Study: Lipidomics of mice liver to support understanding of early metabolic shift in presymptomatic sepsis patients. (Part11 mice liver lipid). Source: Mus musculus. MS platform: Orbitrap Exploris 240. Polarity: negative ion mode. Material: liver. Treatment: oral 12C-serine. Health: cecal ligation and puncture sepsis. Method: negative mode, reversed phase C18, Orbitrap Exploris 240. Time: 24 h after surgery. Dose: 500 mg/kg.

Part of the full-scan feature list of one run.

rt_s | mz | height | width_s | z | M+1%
44 | 381.986 | 2.2e5 | 4 | - | -
44 | 700.804 | 1.7e5 | 16 | - | -
44 | 529.166 | 1.5e5 | 3 | - | -
44 | 446.845 | 1.5e5 | 5 | - | -
44 | 418.894 | 1.4e5 | 45 | - | -
44 | 388.927 | 1.0e5 | 5 | - | -
44 | 424.911 | 9.7e4 | 18 | - | -
45 | 502.859 | 3.5e5 | 20 | - | -
45 | 203.074 | 3.2e5 | 3 | - | -
45 | 241.057 | 3.1e5 | 3 | - | -
45 | 398.944 | 3.1e5 | 3 | - | -
45 | 371.958 | 3.0e5 | 4 | - | -
45 | 398.039 | 3.0e5 | 3 | - | -
45 | 338.984 | 2.9e5 | 4 | - | -
45 | 400.944 | 2.8e5 | 3 | - | -
45 | 369.080 | 2.7e5 | 3 | - | -
45 | 456.992 | 2.4e5 | 3 | - | -
45 | 397.945 | 2.4e5 | 3 | - | -
45 | 530.042 | 2.3e5 | 3 | - | -
45 | 382.949 | 2.2e5 | 3 | - | -
45 | 339.056 | 2.0e5 | 3 | - | -
45 | 399.944 | 1.9e5 | 4 | - | -
45 | 328.956 | 1.9e5 | 4 | - | -
45 | 549.089 | 1.9e5 | 3 | 1 | 43
45 | 377.947 | 1.8e5 | 5 | - | -
45 | 447.058 | 1.7e5 | 4 | - | -
45 | 378.951 | 1.5e5 | 3 | - | -
45 | 396.945 | 1.4e5 | 3 | - | -
45 | 227.494 | 1.3e5 | 4 | - | -
45 | 353.013 | 1.3e5 | 4 | - | -
45 | 508.815 | 1.2e5 | 4 | - | -
45 | 586.821 | 1.2e5 | 21 | - | -
45 | 497.919 | 9.4e4 | 5 | - | -
45 | 654.807 | 9.2e4 | 7 | - | -
45 | 431.026 | 3.1e5 | 3 | - | -
45 | 570.846 | 3.1e5 | 18 | - | -
45 | 367.918 | 2.4e5 | 5 | - | -
45 | 381.950 | 1.7e5 | 3 | - | -
45 | 568.014 | 1.6e5 | 3 | - | -
45 | 225.008 | 1.5e5 | 3 | - | -
45 | 638.833 | 1.4e5 | 19 | - | -
45 | 576.802 | 9.0e4 | 13 | - | -
45 | 204.957 | 9.0e4 | 16 | - | -
45 | 440.828 | 8.7e4 | 16 | - | -
45 | 316.887 | 8.2e4 | 20 | - | -
45 | 361.929 | 8.2e4 | 5 | - | -
45 | 638.773 | 8.1e4 | 7 | - | -
46 | 265.148 | 3.7e5 | 3 | - | -
46 | 368.006 | 2.9e5 | 3 | - | -
46 | 386.930 | 2.4e5 | 4 | - | -
46 | 632.817 | 1.6e5 | 15 | - | -
46 | 486.882 | 1.5e5 | 13 | - | -
46 | 297.153 | 1.4e5 | 7 | - | -
46 | 356.924 | 1.4e5 | 6 | - | -
46 | 370.044 | 1.3e5 | 4 | - | -
46 | 489.105 | 1.2e5 | 4 | - | -
46 | 394.039 | 1.2e5 | 4 | - | -
46 | 554.869 | 1.1e5 | 13 | - | -
46 | 289.938 | 1.0e5 | 16 | - | -
46 | 560.820 | 7.5e4 | 15 | - | -
47 | 232.764 | 1.2e5 | 18 | - | -
47 | 234.761 | 9.9e4 | 18 | - | -
47 | 278.907 | 9.5e4 | 23 | - | -
47 | 230.766 | 9.7e4 | 7 | - | -
48 | 684.827 | 6.3e4 | 11 | - | -
49 | 373.039 | 3.2e5 | 3 | 1 | 25
49 | 409.930 | 1.5e5 | 2 | - | -
49 | 419.958 | 8.7e4 | 3 | - | -
49 | 411.927 | 8.1e4 | 3 | - | -
51 | 459.039 | 1.5e5 | 5 | 1 | 34
51 | 309.174 | 1.2e5 | 3 | - | -
51 | 461.000 | 9.3e4 | 3 | - | -
51 | 279.164 | 2.8e5 | 3 | - | -
52 | 421.227 | 1.1e5 | 4 | - | -
52 | 619.289 | 6.0e4 | 3 | 2 | 44
53 | 479.030 | 1.9e5 | 3 | 1 | 35
53 | 313.079 | 1.9e5 | 3 | 1 | 18
53 | 473.055 | 1.6e5 | 3 | 1 | 26
53 | 497.035 | 1.5e5 | 3 | - | -
53 | 441.937 | 1.5e5 | 3 | - | -
53 | 396.001 | 1.3e5 | 3 | - | -
53 | 470.978 | 1.3e5 | 3 | - | -
53 | 497.954 | 1.2e5 | 3 | - | -
53 | 401.052 | 1.2e5 | 3 | - | -
53 | 460.949 | 1.2e5 | 3 | - | -
53 | 442.025 | 1.0e5 | 3 | - | -
53 | 445.059 | 9.7e4 | 3 | - | -
53 | 451.967 | 9.5e4 | 3 | - | -
53 | 297.047 | 9.4e4 | 5 | - | -
53 | 445.977 | 8.7e4 | 5 | - | -
53 | 403.048 | 8.2e4 | 3 | - | -
53 | 462.947 | 6.6e4 | 3 | - | -
53 | 353.200 | 8.9e4 | 3 | - | -
55 | 423.927 | 2.5e5 | 3 | 1 | 27
55 | 443.985 | 1.6e5 | 3 | 1 | 33
55 | 465.014 | 7.7e4 | 3 | - | -
55 | 210.012 | 6.5e4 | 3 | - | -
56 | 562.315 | 1.5e5 | 4 | 1 | 27
57 | 323.190 | 1.5e5 | 3 | - | -
57 | 439.940 | 2.5e5 | 4 | - | -
57 | 448.973 | 1.8e5 | 3 | - | -
57 | 293.179 | 8.9e4 | 3 | - | -
57 | 225.025 | 7.3e4 | 7 | - | -
58 | 290.934 | 7.4e4 | 7 | - | -
59 | 742.288 | 3.3e5 | 3 | 1 | 36
59 | 680.318 | 3.1e5 | 3 | 1 | 32
59 | 810.276 | 1.9e5 | 3 | - | -
59 | 501.099 | 1.4e5 | 5 | 1 | 27
59 | 474.262 | 9.0e4 | 4 | - | -
59 | 664.293 | 9.0e4 | 3 | - | -
59 | 748.305 | 6.7e4 | 3 | - | -
59 | 878.263 | 6.7e4 | 3 | - | -
59 | 872.246 | 6.5e4 | 3 | - | -
59 | 728.300 | 6.1e4 | 3 | - | -
59 | 552.309 | 6.0e4 | 4 | - | -
60 | 602.302 | 8.6e4 | 3 | - | -
60 | 768.791 | 6.1e4 | 32 | - | -
60 | 367.216 | 9.3e4 | 3 | - | -
61 | 654.236 | 3.2e5 | 3 | 1 | 31
61 | 274.960 | 6.4e4 | 13 | - | -
62 | 592.266 | 2.6e5 | 3 | 1 | 34
62 | 722.223 | 1.6e5 | 3 | - | -
62 | 718.288 | 1.3e5 | 4 | - | -
62 | 656.317 | 1.3e5 | 4 | - | -
62 | 640.246 | 1.1e5 | 3 | - | -
62 | 786.275 | 8.3e4 | 3 | - | -
62 | 389.076 | 1.2e5 | 3 | - | -
62 | 271.007 | 1.1e5 | 73 | - | -
63 | 538.315 | 1.6e5 | 4 | 1 | 28
64 | 553.048 | 3.6e5 | 3 | 1 | 48
64 | 762.275 | 2.5e5 | 3 | 1 | 32
64 | 515.957 | 2.0e5 | 3 | - | -
64 | 507.939 | 1.9e5 | 3 | 1 | 41
64 | 547.073 | 1.8e5 | 3 | - | -
64 | 571.973 | 1.8e5 | 3 | - | -
64 | 571.054 | 1.6e5 | 3 | - | -
64 | 554.302 | 1.5e5 | 3 | - | -
64 | 824.246 | 1.4e5 | 3 | - | -
64 | 616.293 | 1.3e5 | 3 | - | -
64 | 504.309 | 1.2e5 | 3 | - | -
64 | 475.071 | 1.2e5 | 3 | - | -
64 | 582.002 | 1.2e5 | 3 | - | -
64 | 477.067 | 1.1e5 | 3 | - | -
64 | 573.971 | 1.1e5 | 3 | - | -
64 | 519.078 | 1.0e5 | 3 | - | -
64 | 203.074 | 9.9e4 | 9 | - | -
64 | 519.995 | 8.2e4 | 3 | - | -
64 | 700.305 | 7.4e4 | 3 | - | -
64 | 497.910 | 6.0e4 | 3 | - | -
64 | 373.045 | 3.0e5 | 3 | 1 | 33
64 | 630.236 | 2.4e5 | 3 | - | -
64 | 494.245 | 1.9e5 | 16 | - | -
64 | 568.265 | 1.7e5 | 3 | - | -
64 | 614.346 | 1.2e5 | 3 | - | -
64 | 544.998 | 1.2e5 | 3 | - | -
64 | 678.311 | 8.4e4 | 3 | - | -
64 | 892.234 | 8.0e4 | 4 | - | -
64 | 616.247 | 7.0e4 | 3 | - | -
64 | 534.967 | 6.9e4 | 3 | - | -
64 | 552.273 | 6.3e4 | 3 | - | -
64 | 319.228 | 5.9e4 | 3 | - | -
65 | 450.262 | 2.1e5 | 3 | 1 | 26
65 | 221.155 | 1.8e5 | 2 | - | -
65 | 698.223 | 1.2e5 | 3 | - | -
65 | 229.874 | 8.2e4 | 40 | - | -
65 | 211.949 | 8.0e4 | 21 | - | -
65 | 337.205 | 8.0e4 | 3 | - | -
65 | 636.255 | 7.4e4 | 3 | - | -
65 | 246.965 | 6.2e4 | 10 | - | -
66 | 535.019 | 1.2e5 | 5 | - | -
66 | 307.195 | 6.4e4 | 5 | - | -
66 | 606.236 | 1.2e5 | 3 | - | -
66 | 544.265 | 1.1e5 | 3 | - | -
67 | 526.294 | 1.2e5 | 3 | - | -
68 | 528.273 | 1.2e5 | 3 | 1 | 26
69 | 609.039 | 1.1e5 | 3 | 1 | 48
70 | 590.346 | 3.3e5 | 3 | 1 | 31
73 | 502.294 | 7.3e4 | 3 | 1 | 45
74 | 283.031 | 7.7e4 | 4 | - | -
75 | 507.975 | 1.2e5 | 3 | 1 | 38
75 | 497.946 | 7.4e4 | 3 | - | -
76 | 423.251 | 7.0e4 | 5 | - | -
76 | 473.282 | 2.6e5 | 3 | 1 | 27
78 | 489.259 | 1.5e5 | 3 | 1 | 32
79 | 465.247 | 8.2e4 | 10 | - | -
80 | 521.991 | 2.5e5 | 5 | 1 | 42
80 | 228.960 | 2.3e5 | 71 | - | -
80 | 204.974 | 2.2e5 | 65 | - | -
80 | 533.058 | 2.0e5 | 3 | - | -
80 | 530.301 | 1.7e5 | 4 | - | -
80 | 426.031 | 1.3e5 | 3 | - | -
80 | 436.059 | 1.0e5 | 3 | - | -
80 | 313.054 | 9.2e4 | 28 | - | -
80 | 373.045 | 9.1e4 | 3 | - | -
80 | 222.985 | 6.8e4 | 23 | - | -
80 | 728.247 | 6.6e4 | 3 | - | -
80 | 738.275 | 2.3e5 | 4 | 1 | 33
80 | 297.047 | 2.0e5 | 6 | 1 | 28
80 | 480.309 | 1.8e5 | 4 | 1 | 22
80 | 254.957 | 1.7e5 | 67 | - | -
